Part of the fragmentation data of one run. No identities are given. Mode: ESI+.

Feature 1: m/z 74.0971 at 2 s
- Tall [over 33%]: 74.0973
- Medium [8 to 33%]: 56.0504
- Short [up to 8%]: 58.0297, 57.0345

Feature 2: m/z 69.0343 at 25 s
- Tall [over 33%]: 69.0344
- Medium [8 to 33%]: 53.0032

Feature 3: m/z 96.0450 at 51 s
- Tall [over 33%]: 96.0451
- Medium [8 to 33%]: 69.0343
- Short [up to 8%]: 71.0136, 68.0503, 53.0031

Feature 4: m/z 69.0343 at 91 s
- Tall [over 33%]: 69.0344
- Medium [8 to 33%]: 53.0032
- Short [up to 8%]: 53.9984, 54.0065

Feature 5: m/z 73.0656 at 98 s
- Tall [over 33%]: 56.0504, 55.0552, 73.0657
- Medium [8 to 33%]: 57.0344
- Short [up to 8%]: 53.0032, 53.0395, 58.0422, 55.0188, 57.0707

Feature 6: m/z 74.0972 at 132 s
- Tall [over 33%]: 74.0973, 56.0504
- Medium [8 to 33%]: 57.0344
- Short [up to 8%]: 58.0297, 58.0660, 57.0537, 58.0377

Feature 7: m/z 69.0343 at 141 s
- Tall [over 33%]: 69.0344
- Medium [8 to 33%]: 53.0032
- Short [up to 8%]: 54.0066

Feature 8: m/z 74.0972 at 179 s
- Tall [over 33%]: 74.0973, 56.0504
- Medium [8 to 33%]: 57.0344
- Short [up to 8%]: 58.0298, 58.0659, 57.0537

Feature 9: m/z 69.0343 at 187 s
- Tall [over 33%]: 69.0344
- Medium [8 to 33%]: 53.0032
- Short [up to 8%]: 54.0064

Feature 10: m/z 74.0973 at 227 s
- Tall [over 33%]: 74.0973
- Medium [8 to 33%]: 56.0504
- Short [up to 8%]: 57.0344, 58.0297, 57.0537, 58.0660

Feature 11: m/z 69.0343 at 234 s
- Tall [over 33%]: 69.0344
- Medium [8 to 33%]: 53.0032
- Short [up to 8%]: 53.9986, 54.0066

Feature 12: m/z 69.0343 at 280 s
- Tall [over 33%]: 69.0344
- Medium [8 to 33%]: 53.0032
- Short [up to 8%]: 53.9984

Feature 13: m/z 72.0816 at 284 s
- Tall [over 33%]: 72.0816, 55.0552
- Medium [8 to 33%]: 57.0582
- Short [up to 8%]: 56.0585, 56.0504, 53.0395, 58.0616, 53.0031

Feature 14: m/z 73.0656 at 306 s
- Tall [over 33%]: 73.0656, 56.0504
- Medium [8 to 33%]: 57.0344, 55.0552
- Short [up to 8%]: 53.0031

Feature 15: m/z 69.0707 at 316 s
- Tall [over 33%]: 53.0031
- Medium [8 to 33%]: 69.0708
- Short [up to 8%]: 54.0065, 53.9984

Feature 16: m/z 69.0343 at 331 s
- Tall [over 33%]: 69.0344
- Medium [8 to 33%]: 53.0032

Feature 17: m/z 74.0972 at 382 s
- Tall [over 33%]: 74.0973, 56.0504
- Medium [8 to 33%]: 57.0344
- Short [up to 8%]: 58.0297, 57.0536, 58.0660

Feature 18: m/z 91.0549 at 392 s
- Tall [over 33%]: 91.0549
- Medium [8 to 33%]: 65.0395
- Short [up to 8%]: 66.0428

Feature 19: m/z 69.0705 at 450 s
- Tall [over 33%]: 53.0032

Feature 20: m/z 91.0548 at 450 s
- Tall [over 33%]: 91.0550
- Medium [8 to 33%]: 65.0395
- Short [up to 8%]: 66.0428

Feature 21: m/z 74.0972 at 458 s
- Tall [over 33%]: 74.0973
- Medium [8 to 33%]: 56.0504
- Short [up to 8%]: 57.0345, 58.0297, 57.0537, 58.0660

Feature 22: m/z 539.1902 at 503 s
- Tall [over 33%]: 539.1896
- Short [up to 8%]: 107.0497, 70.0659, 189.0531, 137.0602, 454.5380, 177.0550, 72.0813, 86.0975, 356.7549, 166.0862, 83.0496, 141.0164, 74.0150

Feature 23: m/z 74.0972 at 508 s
- Tall [over 33%]: 74.0973
- Medium [8 to 33%]: 56.0504
- Short [up to 8%]: 57.0345, 58.0297, 57.0538

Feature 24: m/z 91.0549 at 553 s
- Tall [over 33%]: 91.0549
- Medium [8 to 33%]: 65.0394
- Short [up to 8%]: 66.0428

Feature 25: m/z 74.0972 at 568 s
- Tall [over 33%]: 74.0973
- Medium [8 to 33%]: 56.0504
- Short [up to 8%]: 57.0344, 58.0296, 57.0537

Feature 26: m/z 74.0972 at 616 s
- Tall [over 33%]: 74.0973
- Medium [8 to 33%]: 56.0504
- Short [up to 8%]: 57.0344, 58.0297, 57.0456

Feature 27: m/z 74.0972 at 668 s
- Tall [over 33%]: 74.0972
- Medium [8 to 33%]: 56.0504
- Short [up to 8%]: 57.0344, 58.0296, 57.0537, 57.0456

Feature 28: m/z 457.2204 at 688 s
- Tall [over 33%]: 457.2201
- Short [up to 8%]: 84.0815, 86.0971, 373.1852, 191.1432

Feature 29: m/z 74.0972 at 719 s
- Tall [over 33%]: 74.0972
- Medium [8 to 33%]: 56.0504
- Short [up to 8%]: 57.0344, 58.0296, 57.0537, 57.0457

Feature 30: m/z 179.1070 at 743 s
- Tall [over 33%]: 147.0447, 105.0705, 91.0550, 85.0292, 162.0764, 152.0709, 133.1016, 134.0606, 119.0862, 162.0916, 119.0494, 161.1329, 179.1066, 81.0707, 84.0452, 161.0963, 161.0716, 134.0970, 121.1020, 137.0966, 81.0343, 69.0343

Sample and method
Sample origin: Cyrtopodium glutiniferum
Mass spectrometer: Q Exactive Plus
Study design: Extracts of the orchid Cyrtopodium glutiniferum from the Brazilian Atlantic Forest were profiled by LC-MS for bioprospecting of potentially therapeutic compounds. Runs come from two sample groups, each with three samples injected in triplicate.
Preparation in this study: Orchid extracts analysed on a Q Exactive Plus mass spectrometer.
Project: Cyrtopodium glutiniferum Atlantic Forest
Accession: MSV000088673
